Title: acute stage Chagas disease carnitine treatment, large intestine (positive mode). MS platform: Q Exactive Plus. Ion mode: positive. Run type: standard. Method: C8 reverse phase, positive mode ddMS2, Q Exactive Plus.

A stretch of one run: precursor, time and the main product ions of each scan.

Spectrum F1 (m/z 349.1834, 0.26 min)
| m/z | rel. int. |
|---|---|
| 56.9655 | 38 |
| 58.9957 | 71 |
| 89.0601 | 27 |
| 133.0860 | 16 |
| 156.0113 | 15 |
| 173.0946 | 166 |
| 195.9735 | 20 |
| 205.0843 | 317 |
| 213.9841 | 45 |
| 231.9947 | 43 |
| 253.9903 | 35 |
| 272.0007 | 100 |
| 290.0110 | 23 |
| 306.1090 | 22 |
| 326.9884 | 112 |
| 344.9991 | 209 |
| 346.0020 | 18 |
| 349.1825 | 999 |

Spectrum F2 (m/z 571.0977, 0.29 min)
| m/z | rel. int. |
|---|---|
| 293.0129 | 166 |
| 301.0722 | 999 |
| 302.0751 | 126 |

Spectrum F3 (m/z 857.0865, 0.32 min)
| m/z | rel. int. |
|---|---|
| 213.9841 | 129 |
| 231.9948 | 168 |
| 253.9899 | 165 |
| 272.0005 | 412 |
| 283.0184 | 64 |
| 290.0111 | 105 |
| 326.9885 | 452 |
| 344.9990 | 999 |
| 346.0020 | 99 |
| 350.0043 | 62 |
| 353.0585 | 92 |
| 363.0099 | 72 |
| 368.0148 | 124 |
| 579.0020 | 211 |
| 587.0617 | 831 |
| 588.0629 | 186 |
| 589.0578 | 80 |
| 605.0728 | 78 |

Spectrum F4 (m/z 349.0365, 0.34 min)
| m/z | rel. int. |
|---|---|
| 156.0111 | 90 |
| 172.0507 | 94 |
| 173.0581 | 398 |
| 229.0719 | 80 |
| 230.0784 | 154 |
| 244.0946 | 246 |
| 245.1019 | 215 |
| 251.9826 | 195 |
| 252.9893 | 80 |
| 309.0404 | 554 |
| 325.0350 | 999 |
| 326.0419 | 966 |
| 326.9912 | 88 |
| 327.0435 | 436 |
| 328.0405 | 225 |
| 330.0538 | 611 |
| 336.0375 | 92 |
| 344.9989 | 155 |

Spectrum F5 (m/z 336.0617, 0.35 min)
| m/z | rel. int. |
|---|---|
| 294.0142 | 43 |
| 334.0648 | 999 |
| 336.0590 | 222 |

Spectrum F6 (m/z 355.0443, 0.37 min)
| m/z | rel. int. |
|---|---|
| 108.0446 | 37 |
| 156.0112 | 37 |
| 335.1076 | 60 |
| 353.1183 | 725 |
| 355.0439 | 999 |

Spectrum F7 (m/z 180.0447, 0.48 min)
| m/z | rel. int. |
|---|---|
| 54.9476 | 132 |
| 56.9655 | 959 |
| 57.9355 | 192 |
| 70.9423 | 174 |
| 84.9602 | 92 |
| 96.9722 | 104 |
| 97.9916 | 445 |
| 98.9616 | 176 |
| 98.9756 | 357 |
| 111.9685 | 596 |
| 113.9639 | 209 |
| 116.0022 | 95 |
| 116.9720 | 999 |
| 116.9846 | 129 |
| 120.0807 | 124 |
| 139.9633 | 211 |
| 139.9878 | 570 |
| 140.9511 | 300 |

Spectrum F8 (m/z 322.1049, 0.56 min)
| m/z | rel. int. |
|---|---|
| 58.0658 | 74 |
| 84.9601 | 49 |
| 151.8614 | 109 |
| 163.0989 | 236 |
| 164.1061 | 54 |
| 169.8717 | 141 |
| 187.8826 | 730 |
| 197.8782 | 116 |
| 210.8989 | 87 |
| 234.1126 | 44 |
| 276.8148 | 999 |
| 286.8098 | 47 |
| 290.1383 | 89 |
| 299.8307 | 771 |
| 300.9899 | 52 |
| 306.1306 | 45 |
| 320.1476 | 99 |
| 322.1042 | 986 |

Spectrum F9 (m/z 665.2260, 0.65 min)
| m/z | rel. int. |
|---|---|
| 336.1198 | 152 |
| 352.0931 | 999 |
| 353.0964 | 186 |
| 354.0929 | 58 |

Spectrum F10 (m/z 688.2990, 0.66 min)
| m/z | rel. int. |
|---|---|
| 268.0962 | 104 |
| 336.1198 | 857 |
| 337.1230 | 145 |
| 375.1670 | 999 |
| 376.1705 | 210 |

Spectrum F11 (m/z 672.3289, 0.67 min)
| m/z | rel. int. |
|---|---|
| 212.1068 | 78 |
| 268.0962 | 999 |
| 269.0995 | 168 |
| 286.1068 | 114 |
| 314.1377 | 317 |
| 315.1402 | 51 |

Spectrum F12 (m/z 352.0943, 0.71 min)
| m/z | rel. int. |
|---|---|
| 184.1117 | 106 |
| 212.1067 | 186 |
| 258.0792 | 70 |
| 268.0961 | 999 |
| 269.0994 | 94 |
| 286.1065 | 58 |
| 298.0742 | 245 |
| 305.0800 | 165 |
| 314.0854 | 52 |
| 316.0848 | 207 |
| 319.0958 | 143 |
| 333.1112 | 967 |
| 342.1153 | 159 |
| 352.0923 | 207 |

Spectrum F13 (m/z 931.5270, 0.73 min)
| m/z | rel. int. |
|---|---|
| 124.9374 | 67 |
| 268.0962 | 85 |
| 268.9787 | 55 |
| 286.9896 | 999 |
| 287.9932 | 43 |
| 931.5263 | 221 |

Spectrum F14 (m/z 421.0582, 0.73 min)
| m/z | rel. int. |
|---|---|
| 212.1059 | 103 |
| 268.0962 | 999 |
| 269.0995 | 468 |
| 270.1025 | 68 |
| 286.1073 | 69 |
| 357.2067 | 70 |
| 368.0370 | 119 |
| 369.0398 | 78 |
| 377.0660 | 53 |
| 378.0687 | 101 |
| 379.0634 | 52 |
| 394.0717 | 115 |
| 396.0688 | 326 |
| 397.0712 | 301 |
| 404.0650 | 81 |
| 406.0643 | 217 |
| 407.0674 | 123 |
| 419.0859 | 103 |

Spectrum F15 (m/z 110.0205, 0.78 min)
| m/z | rel. int. |
|---|---|
| 77.9993 | 545 |
| 86.0067 | 74 |
| 87.0044 | 999 |
| 88.0045 | 255 |
| 89.0023 | 59 |
| 97.0098 | 57 |

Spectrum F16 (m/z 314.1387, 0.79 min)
| m/z | rel. int. |
|---|---|
| 184.1116 | 58 |
| 212.1066 | 116 |
| 268.0961 | 999 |
| 269.0994 | 166 |
| 286.1064 | 69 |

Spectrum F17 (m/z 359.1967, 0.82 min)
| m/z | rel. int. |
|---|---|
| 88.0219 | 46 |
| 116.0529 | 96 |
| 212.1062 | 80 |
| 268.0962 | 999 |
| 269.0994 | 186 |
| 286.1069 | 115 |
| 314.1376 | 123 |

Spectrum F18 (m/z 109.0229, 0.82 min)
| m/z | rel. int. |
|---|---|
| 77.9992 | 560 |
| 86.0069 | 45 |
| 87.0044 | 999 |
| 88.0047 | 83 |
| 96.0096 | 43 |

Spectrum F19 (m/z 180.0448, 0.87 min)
| m/z | rel. int. |
|---|---|
| 54.9476 | 118 |
| 56.9655 | 999 |
| 57.9355 | 148 |
| 58.9611 | 92 |
| 70.9423 | 189 |
| 72.9377 | 89 |
| 84.9601 | 139 |
| 96.9722 | 88 |
| 97.9916 | 525 |
| 98.9616 | 163 |
| 98.9756 | 335 |
| 111.9685 | 539 |
| 113.9638 | 258 |
| 116.0021 | 117 |
| 116.9720 | 845 |
| 139.9633 | 187 |
| 139.9878 | 460 |
| 140.9514 | 283 |

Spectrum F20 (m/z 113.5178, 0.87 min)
| m/z | rel. int. |
|---|---|
| 72.9376 | 807 |
| 79.9969 | 160 |
| 81.9963 | 182 |
| 82.9947 | 195 |
| 89.0023 | 999 |
| 90.0010 | 146 |
| 90.9480 | 98 |
| 91.0013 | 388 |
| 91.9998 | 251 |
| 95.0240 | 105 |
| 98.0075 | 174 |

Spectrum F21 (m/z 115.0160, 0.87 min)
| m/z | rel. int. |
|---|---|
| 72.9377 | 999 |
| 74.0968 | 88 |
| 74.9379 | 100 |
| 81.9962 | 160 |
| 82.9948 | 136 |
| 83.9943 | 140 |
| 90.0009 | 101 |
| 90.9481 | 160 |
| 91.0013 | 365 |
| 91.9999 | 187 |
| 92.9994 | 135 |

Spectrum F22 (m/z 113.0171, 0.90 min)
| m/z | rel. int. |
|---|---|
| 70.9423 | 55 |
| 72.9376 | 856 |
| 78.9994 | 126 |
| 79.0548 | 47 |
| 79.9971 | 172 |
| 81.9963 | 270 |
| 82.9947 | 54 |
| 88.0046 | 694 |
| 89.0023 | 999 |
| 90.0011 | 61 |
| 90.9479 | 118 |
| 91.0015 | 341 |
| 91.9999 | 51 |
| 97.0099 | 112 |
| 98.0075 | 195 |

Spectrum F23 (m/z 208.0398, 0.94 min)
| m/z | rel. int. |
|---|---|
| 56.9655 | 60 |
| 84.9601 | 999 |
| 102.9706 | 56 |
| 113.9639 | 96 |
| 115.9642 | 325 |
| 116.9721 | 79 |
| 117.9596 | 145 |
| 123.9736 | 138 |
| 125.9862 | 269 |
| 143.9643 | 45 |
| 143.9967 | 127 |
| 144.9824 | 151 |
| 167.9628 | 75 |

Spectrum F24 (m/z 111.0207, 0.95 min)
| m/z | rel. int. |
|---|---|
| 77.9992 | 378 |
| 78.9994 | 60 |
| 87.0044 | 999 |
| 88.0046 | 354 |
| 89.0023 | 122 |
| 96.0096 | 51 |
| 97.0099 | 106 |

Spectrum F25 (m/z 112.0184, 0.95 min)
| m/z | rel. int. |
|---|---|
| 72.9376 | 189 |
| 77.9991 | 357 |
| 78.9994 | 127 |
| 79.9972 | 41 |
| 87.0044 | 999 |
| 88.0046 | 898 |
| 89.0022 | 433 |
| 97.0098 | 240 |
| 98.0075 | 100 |

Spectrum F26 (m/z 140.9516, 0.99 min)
| m/z | rel. int. |
|---|---|
| 56.9428 | 180 |
| 56.9654 | 247 |
| 57.9354 | 290 |
| 58.9611 | 234 |
| 59.9307 | 158 |
| 67.9353 | 65 |
| 70.9357 | 112 |
| 72.9374 | 44 |
| 97.9911 | 60 |
| 98.0714 | 68 |
| 98.9614 | 120 |
| 100.9571 | 50 |
| 113.9638 | 292 |
| 116.9720 | 999 |
| 118.9675 | 411 |
| 140.9513 | 62 |

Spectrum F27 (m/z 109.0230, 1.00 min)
| m/z | rel. int. |
|---|---|
| 72.9377 | 46 |
| 77.9992 | 527 |
| 86.0068 | 60 |
| 87.0044 | 999 |
| 88.0045 | 132 |
| 96.0093 | 40 |

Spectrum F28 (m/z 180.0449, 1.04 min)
| m/z | rel. int. |
|---|---|
| 56.9655 | 999 |
| 57.9355 | 80 |
| 58.9612 | 298 |
| 70.9424 | 132 |
| 84.9602 | 96 |
| 97.9916 | 702 |
| 98.9618 | 81 |
| 98.9757 | 460 |
| 99.9872 | 112 |
| 111.9685 | 374 |
| 113.9639 | 200 |
| 116.0020 | 274 |
| 116.9721 | 461 |
| 116.9854 | 153 |
| 139.9238 | 81 |
| 139.9625 | 106 |
| 139.9878 | 209 |
| 140.9513 | 217 |

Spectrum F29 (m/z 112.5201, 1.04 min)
| m/z | rel. int. |
|---|---|
| 72.9377 | 487 |
| 78.9994 | 103 |
| 79.9970 | 64 |
| 81.9960 | 64 |
| 88.0046 | 999 |
| 89.0023 | 335 |
| 90.0011 | 52 |
| 90.9480 | 89 |
| 91.0015 | 111 |
| 97.0099 | 218 |
| 98.0077 | 75 |

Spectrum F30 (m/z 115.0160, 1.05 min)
| m/z | rel. int. |
|---|---|
| 70.0656 | 40 |
| 72.9377 | 999 |
| 74.9381 | 149 |
| 81.9962 | 115 |
| 82.9947 | 86 |
| 83.9941 | 59 |
| 90.0012 | 45 |
| 90.9480 | 189 |
| 91.0015 | 174 |
| 92.0000 | 80 |
| 92.9993 | 64 |

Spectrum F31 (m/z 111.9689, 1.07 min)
| m/z | rel. int. |
|---|---|
| 72.9377 | 294 |
| 77.9993 | 319 |
| 78.9994 | 93 |
| 79.9972 | 41 |
| 87.0045 | 644 |
| 88.0046 | 999 |
| 89.0023 | 376 |
| 90.0012 | 61 |
| 90.9481 | 65 |
| 91.0015 | 80 |
| 96.0097 | 45 |
| 97.0099 | 155 |
| 98.0077 | 77 |

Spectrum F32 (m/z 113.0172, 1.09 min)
| m/z | rel. int. |
|---|---|
| 70.9424 | 78 |
| 72.9377 | 999 |
| 78.9995 | 85 |
| 79.9972 | 81 |
| 81.9963 | 106 |
| 88.0046 | 742 |
| 89.0023 | 738 |
| 90.0011 | 102 |
| 90.9479 | 127 |
| 91.0014 | 148 |
| 97.0097 | 127 |
| 98.0076 | 136 |

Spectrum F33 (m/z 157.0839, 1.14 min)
| m/z | rel. int. |
|---|---|
| 56.9655 | 79 |
| 58.0658 | 53 |
| 72.9377 | 266 |
| 73.9381 | 93 |
| 74.9381 | 573 |
| 76.9335 | 144 |
| 92.9484 | 61 |
| 97.9916 | 57 |
| 113.9639 | 197 |
| 114.9660 | 126 |
| 115.9645 | 999 |
| 116.9614 | 54 |
| 117.9597 | 265 |
| 133.9748 | 74 |

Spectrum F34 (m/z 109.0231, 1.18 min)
| m/z | rel. int. |
|---|---|
| 77.9993 | 508 |
| 78.9995 | 67 |
| 86.0068 | 54 |
| 87.0044 | 999 |
| 88.0046 | 336 |
| 96.0098 | 51 |
| 97.0098 | 75 |

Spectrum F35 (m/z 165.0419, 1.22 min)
| m/z | rel. int. |
|---|---|
| 82.9287 | 92 |
| 84.9601 | 999 |
| 102.9705 | 63 |
| 123.9548 | 235 |
| 125.9537 | 95 |
| 125.9861 | 53 |
| 142.0255 | 166 |
| 142.9669 | 83 |

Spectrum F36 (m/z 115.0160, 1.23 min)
| m/z | rel. int. |
|---|---|
| 72.9376 | 999 |
| 74.9381 | 157 |
| 90.9480 | 155 |
| 91.0012 | 41 |

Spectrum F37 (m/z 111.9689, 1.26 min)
| m/z | rel. int. |
|---|---|
| 70.9425 | 83 |
| 72.9377 | 806 |
| 77.9992 | 165 |
| 78.9994 | 142 |
| 79.9971 | 65 |
| 87.0045 | 511 |
| 88.0046 | 999 |
| 89.0024 | 457 |
| 90.0011 | 77 |
| 90.9480 | 135 |
| 97.0099 | 183 |
| 98.0077 | 112 |

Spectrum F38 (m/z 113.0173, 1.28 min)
| m/z | rel. int. |
|---|---|
| 70.9424 | 60 |
| 72.9377 | 999 |
| 88.0046 | 216 |
| 89.0024 | 245 |
| 90.9481 | 164 |
| 97.0098 | 42 |
| 98.0073 | 60 |

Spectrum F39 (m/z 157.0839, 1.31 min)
| m/z | rel. int. |
|---|---|
| 56.9655 | 66 |
| 58.0658 | 46 |
| 72.9377 | 286 |
| 73.9380 | 96 |
| 74.9381 | 555 |
| 76.9334 | 131 |
| 90.9479 | 41 |
| 92.9484 | 81 |
| 97.9916 | 64 |
| 113.9639 | 219 |
| 114.9663 | 139 |
| 115.9644 | 999 |
| 116.9614 | 46 |
| 117.9596 | 274 |
| 132.9583 | 43 |
| 133.9745 | 91 |
| 157.0838 | 55 |

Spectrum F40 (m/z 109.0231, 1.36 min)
| m/z | rel. int. |
|---|---|
| 77.9992 | 458 |
| 78.9994 | 41 |
| 86.0067 | 42 |
| 87.0044 | 999 |
| 88.0046 | 384 |
| 96.0096 | 41 |
| 97.0098 | 74 |

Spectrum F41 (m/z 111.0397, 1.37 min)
| m/z | rel. int. |
|---|---|
| 70.9424 | 124 |
| 77.9992 | 446 |
| 78.9994 | 130 |
| 79.9970 | 50 |
| 87.0044 | 948 |
| 88.0046 | 999 |
| 89.0023 | 415 |
| 96.0096 | 51 |
| 97.0098 | 235 |
| 98.0076 | 91 |

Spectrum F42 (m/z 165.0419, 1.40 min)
| m/z | rel. int. |
|---|---|
| 82.9287 | 108 |
| 84.9601 | 999 |
| 102.9706 | 72 |
| 121.9581 | 47 |
| 123.9548 | 269 |
| 124.0870 | 49 |
| 124.9559 | 46 |
| 125.9537 | 112 |
| 125.9863 | 52 |
| 141.9655 | 50 |
| 142.0254 | 285 |
| 142.9670 | 75 |

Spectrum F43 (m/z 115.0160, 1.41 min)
| m/z | rel. int. |
|---|---|
| 72.9377 | 999 |
| 74.9381 | 122 |
| 90.9481 | 170 |

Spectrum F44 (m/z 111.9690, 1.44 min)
| m/z | rel. int. |
|---|---|
| 69.0452 | 52 |
| 70.9424 | 144 |
| 72.9377 | 999 |
| 77.9992 | 147 |
| 78.9995 | 88 |
| 79.9971 | 49 |
| 87.0045 | 332 |
| 88.0046 | 881 |
| 89.0023 | 336 |
| 90.9480 | 164 |
| 95.0242 | 47 |
| 97.0098 | 207 |
| 98.0079 | 92 |

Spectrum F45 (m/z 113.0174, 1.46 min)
| m/z | rel. int. |
|---|---|
| 70.9424 | 62 |
| 72.9377 | 999 |
| 88.0046 | 162 |
| 89.0023 | 147 |
| 90.9481 | 164 |

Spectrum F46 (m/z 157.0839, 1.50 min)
| m/z | rel. int. |
|---|---|
| 56.9655 | 46 |
| 58.0658 | 64 |
| 72.9377 | 375 |
| 73.9381 | 114 |
| 74.9381 | 558 |
| 76.9335 | 159 |
| 90.9480 | 56 |
| 92.9486 | 87 |
| 97.9915 | 47 |
| 113.9638 | 210 |
| 114.9662 | 146 |
| 115.9644 | 999 |
| 116.9611 | 41 |
| 117.9596 | 272 |
| 131.9742 | 45 |
| 132.9584 | 53 |
| 133.9755 | 91 |
| 157.0841 | 95 |

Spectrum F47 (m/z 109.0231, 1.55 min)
| m/z | rel. int. |
|---|---|
| 77.9993 | 494 |
| 78.9993 | 47 |
| 86.0067 | 43 |
| 87.0044 | 999 |
| 88.0046 | 438 |
| 97.0098 | 95 |

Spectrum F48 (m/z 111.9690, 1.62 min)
| m/z | rel. int. |
|---|---|
| 70.9424 | 146 |
| 72.9377 | 999 |
| 77.9993 | 100 |
| 78.9995 | 120 |
| 79.9971 | 42 |
| 87.0045 | 280 |
| 88.0046 | 819 |
| 89.0024 | 389 |
| 90.9480 | 177 |
| 97.0098 | 201 |
| 98.0071 | 60 |

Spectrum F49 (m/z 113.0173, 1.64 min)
| m/z | rel. int. |
|---|---|
| 70.9424 | 65 |
| 72.9377 | 999 |
| 88.0047 | 131 |
| 89.0023 | 123 |
| 90.9480 | 164 |

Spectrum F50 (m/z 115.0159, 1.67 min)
| m/z | rel. int. |
|---|---|
| 72.9377 | 999 |
| 74.9381 | 120 |
| 90.9481 | 150 |

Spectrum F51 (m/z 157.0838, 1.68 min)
| m/z | rel. int. |
|---|---|
| 72.9377 | 309 |
| 73.9381 | 102 |
| 74.9381 | 557 |
| 76.9335 | 128 |
| 92.9484 | 72 |
| 111.9685 | 46 |
| 113.9638 | 193 |
| 114.9667 | 133 |
| 115.9643 | 999 |
| 116.9621 | 56 |
| 117.9596 | 264 |
| 132.9585 | 43 |
| 133.9752 | 77 |

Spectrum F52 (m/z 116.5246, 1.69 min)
| m/z | rel. int. |
|---|---|
| 57.9354 | 61 |
| 72.9376 | 181 |
| 73.9381 | 131 |
| 74.9381 | 999 |
| 76.9335 | 353 |
| 92.9485 | 177 |
| 94.9438 | 51 |

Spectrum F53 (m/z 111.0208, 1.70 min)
| m/z | rel. int. |
|---|---|
| 70.9423 | 131 |
| 77.9992 | 309 |
| 78.9993 | 173 |
| 79.9970 | 55 |
| 87.0044 | 689 |
| 88.0046 | 999 |
| 89.0023 | 448 |
| 97.0098 | 234 |
| 98.0075 | 89 |

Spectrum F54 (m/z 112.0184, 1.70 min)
| m/z | rel. int. |
|---|---|
| 70.9424 | 109 |
| 72.9376 | 974 |
| 77.9993 | 94 |
| 78.9995 | 118 |
| 79.9971 | 55 |
| 87.0044 | 203 |
| 88.0046 | 999 |
| 89.0023 | 414 |
| 90.0010 | 55 |
| 90.9480 | 184 |
| 97.0098 | 200 |
| 98.0073 | 92 |

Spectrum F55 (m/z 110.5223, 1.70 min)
| m/z | rel. int. |
|---|---|
| 70.9423 | 121 |
| 77.9993 | 335 |
| 78.9994 | 146 |
| 79.9971 | 66 |
| 87.0044 | 725 |
| 88.0046 | 999 |
| 89.0023 | 407 |
| 97.0098 | 209 |
| 98.0075 | 111 |

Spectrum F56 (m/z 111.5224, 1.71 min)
| m/z | rel. int. |
|---|---|
| 70.9423 | 129 |
| 77.9993 | 313 |
| 78.9994 | 134 |
| 87.0044 | 640 |
| 88.0046 | 999 |
| 89.0023 | 369 |
| 90.0010 | 50 |
| 97.0098 | 184 |
| 98.0076 | 88 |

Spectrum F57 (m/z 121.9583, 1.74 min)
| m/z | rel. int. |
|---|---|
| 80.9318 | 999 |
| 82.0143 | 44 |
| 82.9286 | 296 |
| 98.9422 | 147 |
| 100.0247 | 59 |
| 103.9474 | 41 |
| 121.9579 | 498 |

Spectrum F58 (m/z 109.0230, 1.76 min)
| m/z | rel. int. |
|---|---|
| 77.9993 | 514 |
| 78.9994 | 129 |
| 86.0068 | 56 |
| 87.0044 | 999 |
| 88.0046 | 691 |
| 97.0098 | 141 |

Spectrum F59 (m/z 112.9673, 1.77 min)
| m/z | rel. int. |
|---|---|
| 70.9423 | 55 |
| 71.9408 | 42 |
| 72.9377 | 999 |
| 88.0047 | 197 |
| 89.0023 | 151 |
| 90.9481 | 142 |

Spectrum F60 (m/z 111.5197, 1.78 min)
| m/z | rel. int. |
|---|---|
| 70.9424 | 141 |
| 71.9408 | 71 |
| 77.9993 | 350 |
| 78.9994 | 116 |
| 79.9971 | 53 |
| 87.0045 | 632 |
| 88.0046 | 999 |
| 89.0023 | 398 |
| 90.0010 | 54 |
| 96.0096 | 45 |
| 97.0099 | 177 |
| 98.0075 | 79 |

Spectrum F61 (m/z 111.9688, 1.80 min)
| m/z | rel. int. |
|---|---|
| 70.9424 | 126 |
| 71.9408 | 67 |
| 72.9376 | 999 |
| 77.9993 | 127 |
| 78.9994 | 124 |
| 87.0044 | 202 |
| 88.0046 | 811 |
| 89.0023 | 371 |
| 90.0010 | 45 |
| 90.9480 | 149 |
| 97.0098 | 206 |
| 98.0076 | 62 |

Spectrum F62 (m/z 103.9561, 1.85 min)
| m/z | rel. int. |
|---|---|
| 56.9655 | 999 |
| 60.9584 | 67 |
| 61.0080 | 65 |
| 62.9297 | 827 |
| 64.9278 | 125 |
| 70.0132 | 359 |
| 79.0184 | 401 |
| 81.9963 | 131 |
| 82.9947 | 82 |
| 83.9941 | 54 |
| 88.0236 | 60 |
| 91.0014 | 148 |
| 91.9999 | 111 |
| 92.9995 | 51 |
| 103.9559 | 75 |

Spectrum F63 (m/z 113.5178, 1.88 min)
| m/z | rel. int. |
|---|---|
| 70.9424 | 55 |
| 72.9377 | 999 |
| 89.0023 | 200 |
| 90.9480 | 151 |
| 98.0078 | 48 |

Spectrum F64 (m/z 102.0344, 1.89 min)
| m/z | rel. int. |
|---|---|
| 56.9655 | 999 |
| 60.9583 | 49 |
| 61.0079 | 80 |
| 62.9297 | 345 |
| 64.9279 | 54 |
| 70.0131 | 413 |
| 79.0184 | 487 |
| 81.9964 | 44 |
| 88.0236 | 86 |
| 89.0023 | 119 |
| 91.0014 | 56 |

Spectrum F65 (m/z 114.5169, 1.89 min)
| m/z | rel. int. |
|---|---|
| 56.9655 | 73 |
| 72.9377 | 999 |
| 74.9381 | 206 |
| 90.9481 | 179 |

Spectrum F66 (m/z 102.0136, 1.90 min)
| m/z | rel. int. |
|---|---|
| 56.9655 | 999 |
| 60.9584 | 41 |
| 60.9872 | 43 |
| 61.0080 | 58 |
| 62.9297 | 310 |
| 64.9278 | 58 |
| 70.0131 | 410 |
| 78.9976 | 44 |
| 79.0184 | 498 |
| 81.9963 | 54 |
| 88.0234 | 86 |
| 89.0023 | 109 |
| 91.0014 | 56 |

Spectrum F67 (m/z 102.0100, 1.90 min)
| m/z | rel. int. |
|---|---|
| 56.9655 | 999 |
| 60.9583 | 43 |
| 60.9872 | 46 |
| 61.0079 | 65 |
| 62.9297 | 433 |
| 64.9278 | 71 |
| 70.0131 | 455 |
| 78.9976 | 60 |
| 79.0184 | 480 |
| 81.9962 | 47 |
| 88.0236 | 96 |
| 89.0023 | 127 |
| 91.0014 | 89 |
| 91.9999 | 49 |

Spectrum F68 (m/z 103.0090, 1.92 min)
| m/z | rel. int. |
|---|---|
| 56.9655 | 999 |
| 60.9583 | 70 |
| 60.9872 | 75 |
| 61.0080 | 51 |
| 62.9297 | 820 |
| 64.9279 | 58 |
| 70.0131 | 394 |
| 78.9975 | 75 |
| 79.0184 | 489 |
| 81.9964 | 58 |
| 88.0236 | 78 |
| 91.0015 | 96 |
| 92.0001 | 64 |
| 97.0078 | 45 |

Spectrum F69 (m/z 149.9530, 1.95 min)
| m/z | rel. int. |
|---|---|
| 62.9297 | 388 |
| 64.9279 | 420 |
| 103.9558 | 226 |
| 105.9541 | 161 |
| 105.9632 | 435 |
| 107.9600 | 136 |
| 121.9663 | 999 |
| 123.9644 | 817 |
| 124.9682 | 170 |
| 131.9619 | 42 |

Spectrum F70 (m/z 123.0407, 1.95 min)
| m/z | rel. int. |
|---|---|
| 62.9298 | 999 |
| 64.9279 | 569 |
| 80.9319 | 994 |
| 82.0141 | 172 |
| 82.9288 | 492 |
| 98.9421 | 78 |
| 100.0248 | 156 |
| 103.9559 | 212 |
| 105.9542 | 96 |

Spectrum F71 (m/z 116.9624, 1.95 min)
| m/z | rel. int. |
|---|---|
| 56.9655 | 415 |
| 57.9356 | 59 |
| 72.9377 | 62 |
| 73.9382 | 40 |
| 74.9381 | 999 |
| 75.9360 | 169 |
| 76.9335 | 365 |
| 92.9485 | 168 |
| 92.9994 | 48 |
| 93.9463 | 42 |
| 94.9439 | 76 |

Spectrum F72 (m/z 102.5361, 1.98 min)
| m/z | rel. int. |
|---|---|
| 56.9655 | 999 |
| 60.9583 | 46 |
| 60.9871 | 55 |
| 61.0079 | 62 |
| 62.9297 | 335 |
| 70.0132 | 394 |
| 78.9976 | 50 |
| 79.0184 | 502 |
| 88.0236 | 96 |
| 91.0016 | 54 |

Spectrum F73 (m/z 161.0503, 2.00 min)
| m/z | rel. int. |
|---|---|
| 56.9429 | 334 |
| 72.9377 | 388 |
| 78.9975 | 66 |
| 80.9318 | 119 |
| 84.9601 | 709 |
| 90.9480 | 85 |
| 97.0080 | 82 |
| 97.9691 | 141 |
| 102.0133 | 85 |
| 113.9638 | 999 |
| 116.9720 | 86 |
| 120.0237 | 379 |
| 121.9579 | 329 |
| 121.9663 | 177 |
| 131.9743 | 160 |
| 138.0341 | 557 |
| 141.9585 | 135 |
| 161.0500 | 115 |

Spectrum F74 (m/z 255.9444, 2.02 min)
| m/z | rel. int. |
|---|---|
| 62.9297 | 49 |
| 78.9975 | 55 |
| 84.9601 | 999 |
| 97.0079 | 50 |
| 121.9662 | 79 |
| 123.9644 | 49 |
| 158.9276 | 172 |
| 164.8919 | 159 |
| 166.8900 | 41 |
| 182.9025 | 108 |
| 186.9228 | 63 |
| 192.8868 | 107 |
| 210.8973 | 444 |
| 212.8948 | 117 |
| 214.9171 | 74 |
| 228.9077 | 138 |
| 231.9216 | 75 |
| 232.9273 | 169 |
